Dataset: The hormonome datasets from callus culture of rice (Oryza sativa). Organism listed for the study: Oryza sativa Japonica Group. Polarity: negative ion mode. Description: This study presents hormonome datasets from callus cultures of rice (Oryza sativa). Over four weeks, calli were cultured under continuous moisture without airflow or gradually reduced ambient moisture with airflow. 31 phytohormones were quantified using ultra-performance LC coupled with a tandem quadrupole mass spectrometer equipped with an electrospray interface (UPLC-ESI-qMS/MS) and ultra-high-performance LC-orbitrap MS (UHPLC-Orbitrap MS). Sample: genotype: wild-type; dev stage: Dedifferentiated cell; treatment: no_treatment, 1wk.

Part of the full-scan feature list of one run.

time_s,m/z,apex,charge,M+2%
461,140.986,2.6e4,-,-
463,137.044,2.0e3,-,-
463,141.038,1.2e3,-,-
464,137.100,7.7e2,-,-
465,137.044,2.2e3,-,-
467,140.994,5.3e2,-,-
469,140.986,2.8e4,-,-
471,141.075,7.9e3,-,-
471,137.024,1.6e5,-,-
471,140.986,3.2e4,-,-
476,137.036,2.9e3,-,-
476,136.999,1.3e3,-,-
476,137.044,1.2e3,-,-
476,140.986,2.8e4,-,-
476,141.056,1.8e5,-,-
477,137.097,2.7e3,-,-
478,136.974,1.3e3,-,-
479,137.004,1.3e3,-,-
479,140.986,2.8e4,-,-
480,137.044,9.5e2,-,-
482,137.061,6.6e3,-,-
482,141.050,6.1e5,-,-
484,141.070,8.7e2,-,-
484,141.030,3.0e3,-,-
487,137.018,6.1e2,-,-
489,140.994,6.0e2,-,-
490,137.029,9.0e2,-,-
490,141.031,3.8e3,-,-
494,141.031,3.8e3,-,-
496,141.050,1.4e4,-,-
497,141.031,3.0e3,-,-
498,137.097,3.4e3,-,-
498,141.019,1.8e4,-,-
499,141.092,1.4e4,-,-
502,137.036,3.4e3,-,-
502,137.044,1.3e3,-,-
504,137.004,6.7e2,-,-
506,140.986,2.3e4,-,-
507,141.031,3.8e3,-,-
507,137.080,7.0e2,-,-
509,137.049,1.4e3,-,-
510,137.052,9.3e2,-,-
514,141.050,4.1e3,-,-
517,141.050,4.3e3,-,-
518,141.092,1.9e4,-,-
518,141.019,1.8e4,-,-
518,137.061,4.5e3,-,-
518,140.986,2.8e4,-,-
518,141.038,6.4e3,-,-
519,137.044,1.2e3,-,-
520,140.986,3.1e4,-,-
520,141.017,2.2e4,-,-
520,137.036,3.0e3,-,-
524,347.135,6.9e5,-,-
526,347.118,1.7e4,-,-
526,349.115,9.2e5,-,-
527,347.190,9.4e3,-,-
527,347.207,4.4e4,-,-
529,349.187,3.3e7,-,-
531,347.089,6.4e5,-,-
533,349.151,1.0e6,-,-
535,349.178,2.6e4,-,-
536,347.172,1.2e6,-,-
536,349.206,1.1e4,-,-
539,347.079,2.7e3,-,-
540,347.099,1.2e4,-,-
542,347.190,5.7e4,-,-
542,347.126,3.1e4,-,-
542,349.187,5.8e6,-,-
543,347.154,1.7e4,-,-
543,349.163,1.6e6,-,-
544,347.226,1.6e3,-,-
550,347.135,1.1e6,-,-
552,347.162,1.3e4,-,-
553,349.094,1.0e5,-,-
553,347.190,3.4e4,-,-
559,347.163,7.3e3,-,-
559,347.079,2.1e3,-,-
560,347.145,1.4e4,-,-
561,346.995,9.0e4,-,-
563,349.205,5.1e3,-,-
563,349.105,3.1e4,-,-
563,349.133,1.7e4,-,-
564,347.126,3.5e5,-,-
565,347.171,6.2e5,-,-
566,349.177,1.5e4,-,-
567,349.187,1.7e5,-,-
567,347.135,8.9e5,-,-
568,349.115,5.2e4,-,-
568,349.141,5.2e4,-,-
569,347.080,2.0e3,-,-
574,174.078,8.3e2,-,-
575,178.994,3.4e3,-,-
575,179.030,6.8e2,-,-
576,179.083,1.2e4,-,-
579,174.122,7.8e2,-,-
579,174.078,6.7e2,-,-
579,179.088,2.6e4,-,-
580,179.056,5.0e3,-,-
580,174.049,1.5e3,-,-
583,174.122,8.4e2,-,-
583,179.119,2.0e4,-,-
583,174.078,9.2e2,-,-
585,179.091,1.5e3,-,-
586,174.056,7.1e3,-,-
588,179.002,1.0e3,-,-
588,179.056,5.0e3,-,-
590,174.085,1.4e5,-,-
590,179.014,1.2e4,-,-
593,174.122,6.8e3,-,-
595,174.078,9.6e2,-,-
595,174.096,1.8e3,-,-
596,174.049,1.3e3,-,-
602,179.108,2.7e3,-,-
604,174.096,6.3e2,-,-
605,179.035,1.5e5,-,-
607,179.048,9.9e4,-,-
611,174.096,9.2e2,-,-
613,179.002,5.7e4,-,-
613,174.068,2.7e3,-,-
614,179.010,9.7e3,-,-
616,174.092,1.0e3,-,-
618,179.119,4.5e4,-,-
619,178.978,1.2e4,-,-
619,174.096,3.2e3,-,-
622,174.078,8.0e2,-,-
623,174.122,4.1e3,-,-
625,179.056,6.6e3,-,-
628,179.108,2.5e3,-,-
636,179.079,2.8e3,-,-
638,179.087,5.5e5,-,-
639,174.085,3.3e5,-,-
646,174.056,3.1e4,-,-
648,178.978,9.0e3,-,-
648,179.108,2.2e3,-,-
650,174.049,1.5e3,-,-
651,179.014,8.6e3,-,-
651,178.999,3.6e3,-,-
657,179.029,6.9e2,-,-
661,179.071,4.2e5,-,-
663,174.122,2.1e4,-,-
665,179.087,1.0e3,-,-
665,174.077,2.8e3,-,-
665,179.082,2.2e3,-,-
666,174.096,8.3e2,-,-
668,179.030,6.9e2,-,-
671,174.077,2.4e4,-,-
671,179.063,2.1e3,-,-
674,174.049,1.5e3,-,-
674,179.071,3.9e5,-,-
676,179.082,3.1e3,-,-
679,174.122,2.5e4,-,-
682,179.021,8.9e2,-,-
684,179.035,7.6e5,-,-
692,263.041,1.4e3,-,-
693,269.103,6.3e4,-,-
693,263.112,6.4e4,-,-
696,263.077,4.3e4,-,-
699,263.130,2.9e3,-,-
701,263.124,1.1e4,-,-
702,269.060,1.1e3,-,-
702,263.058,5.2e3,-,-
703,269.159,1.4e3,-,-
704,263.068,1.9e3,-,-
706,269.114,8.1e3,-,-
706,269.151,3.6e3,-,-
708,269.067,2.9e3,-,-
710,263.150,3.3e5,-,-
711,269.059,1.7e3,-,-
713,263.104,6.8e3,-,-
715,262.993,1.1e3,-,-
715,263.165,1.1e3,-,-
715,269.151,4.9e3,-,-
719,263.125,5.9e4,-,-
722,269.139,6.3e5,-,-
724,263.177,9.0e2,-,-
725,269.166,8.9e3,-,-
725,269.067,6.5e3,-,-
726,269.006,1.4e3,-,-
727,263.041,1.2e3,-,-
727,262.993,1.0e3,-,-
728,269.094,6.4e3,-,-
728,269.159,1.7e3,-,-
728,269.249,1.1e3,-,-
729,263.129,7.0e4,-,-
729,269.151,3.3e3,-,-
729,269.115,2.3e3,-,-
729,269.195,1.7e3,-,-
731,263.140,2.3e4,-,-
731,263.092,2.0e4,-,-
732,269.103,2.2e5,-,-
733,263.035,1.6e3,-,-
736,262.976,2.8e3,-,-
736,269.176,1.3e4,-,-
739,263.150,1.1e7,-,-
743,263.113,5.9e3,-,-
744,269.093,5.3e4,-,-
746,269.159,4.7e4,-,-
747,263.104,7.7e4,-,-
750,263.140,2.7e3,-,-
750,263.084,9.3e2,-,-
752,263.041,2.3e3,-,-
752,269.082,3.7e3,-,-
753,269.060,2.0e3,-,-
753,269.151,6.7e3,-,-
753,263.056,3.3e3,-,-
755,269.025,1.2e3,-,-
756,269.088,8.8e3,-,-
757,263.092,5.4e4,-,-
758,269.069,2.4e3,-,-
760,269.139,2.6e5,-,-
762,263.069,8.0e3,-,-
762,269.060,1.9e3,-,-
765,262.976,1.4e3,-,-
767,269.150,2.1e4,-,-
768,263.150,1.6e5,-,-
769,269.059,1.2e3,-,-
770,269.096,1.4e3,-,-
772,269.249,1.3e3,-,-
772,269.006,1.1e3,-,-
773,263.129,4.2e4,-,-
773,263.104,9.5e3,-,-
774,263.176,7.0e3,-,-
775,263.041,1.3e3,-,-
775,269.176,6.5e4,-,-
776,262.976,1.5e3,-,-
777,269.060,3.4e4,-,-
778,263.077,1.4e5,-,-
779,269.159,3.4e3,-,-
779,269.067,1.9e3,-,-
779,263.150,1.0e5,-,-
781,269.139,5.7e5,-,-
782,269.116,5.1e3,-,-
783,263.041,1.7e3,-,-
785,269.166,9.8e5,-,-
785,263.076,1.5e5,-,-
785,263.085,3.2e4,-,-
787,269.175,7.9e4,-,-
788,263.129,1.3e5,-,-
791,263.025,4.0e3,-,-
792,263.056,3.9e3,-,-
792,269.139,3.9e5,-,-
793,263.069,2.0e3,-,-
796,263.041,1.5e3,-,-
796,269.059,1.6e3,-,-
798,268.999,5.2e4,-,-
798,263.140,4.6e3,-,-
799,269.249,7.6e2,-,-
801,269.068,4.4e3,-,-
801,269.123,3.0e4,-,-
802,262.992,1.4e3,-,-
803,263.177,3.0e3,-,-
803,269.176,5.5e4,-,-
805,263.085,2.8e3,-,-
806,263.069,4.3e3,-,-
807,269.167,2.0e3,-,-
811,263.177,1.2e3,-,-
812,263.069,1.5e3,-,-
813,268.999,2.3e4,-,-
814,263.113,6.5e3,-,-
814,269.081,2.4e3,-,-
815,263.077,2.3e4,-,-
817,269.249,1.1e3,-,-
817,263.165,8.7e2,-,-
819,263.041,1.4e3,-,-
820,269.176,5.4e4,-,-
821,263.177,4.7e3,-,-
822,263.069,2.7e3,-,-
823,262.988,1.0e4,-,-
825,263.150,3.3e4,-,-
826,269.103,1.0e6,-,-
827,263.096,5.0e4,-,-
829,263.140,5.7e3,-,-
830,262.976,1.1e3,-,-
832,269.082,5.4e3,-,-
833,269.176,4.0e4,-,-
833,263.041,1.6e3,-,-
835,269.035,1.1e3,-,-
835,269.068,1.7e3,-,-
835,269.249,1.3e3,-,-
836,263.077,1.6e4,-,-
837,269.123,8.1e3,-,-
838,269.067,1.7e3,-,-
839,263.150,2.3e5,-,-
839,263.096,3.8e4,-,-
839,269.059,3.6e3,-,-
839,269.115,2.3e3,-,-
841,269.249,1.2e3,-,-
846,268.999,8.3e3,-,-
846,269.159,1.3e3,-,-
848,262.993,1.3e3,-,-
848,263.069,1.2e3,-,-
849,263.087,7.2e3,-,-
849,263.056,2.1e3,-,-
851,263.177,1.0e3,-,-
853,263.140,1.5e3,-,-
855,263.056,2.2e3,-,-
855,269.103,5.1e5,-,-
857,269.176,3.1e5,-,-
858,263.177,1.9e3,-,-
858,262.993,1.5e3,-,-
859,269.068,2.5e3,-,-
861,269.017,2.0e3,-,-
863,263.092,2.2e4,-,-
864,269.123,2.4e3,-,-
864,263.129,9.6e3,-,-
864,269.082,9.7e2,-,-
866,269.088,9.4e3,-,-
866,269.248,1.4e3,-,-
867,263.006,2.7e4,-,-
867,268.999,2.5e3,-,-
867,269.123,1.6e3,-,-
868,263.113,3.4e3,-,-
869,263.056,2.3e3,-,-
872,209.155,5.4e3,-,-
873,209.101,1.8e3,-,-
873,209.057,1.6e3,-,-
873,208.940,9.3e2,-,-
873,214.072,1.4e3,-,-
874,214.088,2.1e3,-,-
874,214.063,1.5e3,-,-
874,208.984,1.7e3,-,-
877,214.117,1.2e6,-,-
879,209.093,1.2e4,-,-
880,214.003,1.4e3,-,-
882,214.145,2.1e6,-,-
884,214.088,2.3e3,-,-
889,209.067,1.0e4,-,-
891,214.036,1.1e3,-,-
891,214.081,1.4e3,-,-
893,209.155,4.9e3,-,-
895,209.101,1.3e4,-,-
897,209.013,1.3e3,-,-
897,214.109,3.2e4,-,-
900,208.985,1.7e3,-,-
900,214.072,2.3e3,-,-
902,214.063,2.0e3,-,-
905,209.082,2.9e4,-,-
905,214.081,1.5e3,-,-
909,209.101,1.8e3,-,-
909,209.014,9.6e2,-,-
910,214.117,4.1e5,-,-
912,208.985,1.4e3,-,-
912,214.149,9.6e5,-,-
914,209.119,6.2e4,-,-
915,214.081,1.3e3,-,-
916,214.036,7.7e2,-,-
917,214.063,2.0e3,-,-
917,209.101,1.1e3,-,-
925,208.985,1.9e3,-,-
926,214.150,3.1e4,-,-
930,209.013,1.2e3,-,-
931,214.088,2.5e3,-,-
931,209.155,1.8e3,-,-
932,209.005,6.0e3,-,-
932,214.036,1.3e3,-,-
933,209.050,1.1e3,-,-
933,209.101,8.5e2,-,-
936,209.050,1.4e3,-,-
939,209.045,6.0e3,-,-
942,209.050,5.5e2,-,-
942,209.013,1.2e3,-,-
943,209.101,2.6e3,-,-
944,209.082,1.5e4,-,-
945,214.117,1.9e4,-,-
947,214.080,1.7e3,-,-
949,214.062,1.7e3,-,-
951,209.013,1.0e3,-,-
954,214.072,1.3e3,-,-
955,209.101,5.6e4,-,-
957,214.081,1.1e3,-,-
958,214.072,1.2e3,-,-
961,214.003,2.1e3,-,-
961,214.181,1.2e3,-,-
961,214.080,1.1e3,-,-
961,214.072,1.5e3,-,-
961,214.036,9.2e2,-,-
963,209.057,1.8e3,-,-
966,209.155,1.7e3,-,-
968,209.082,3.5e5,-,-
968,209.101,1.8e5,-,-
969,214.063,2.1e3,-,-
972,209.057,1.7e3,-,-
972,214.036,1.4e3,-,-
972,209.050,1.1e3,-,-
975,214.153,2.0e3,-,-
978,209.020,1.1e3,-,-
982,214.088,1.8e3,-,-
984,209.021,1.1e3,-,-
985,214.072,1.3e3,-,-
987,209.101,1.2e3,-,-
987,214.080,9.3e2,-,-
989,214.145,3.1e5,-,-
989,209.119,4.7e4,-,-
992,209.013,1.1e3,-,-
992,214.036,1.1e3,-,-
994,214.080,1.2e3,-,-
994,209.009,3.5e3,-,-
999,209.057,2.0e3,-,-
999,214.072,1.7e3,-,-
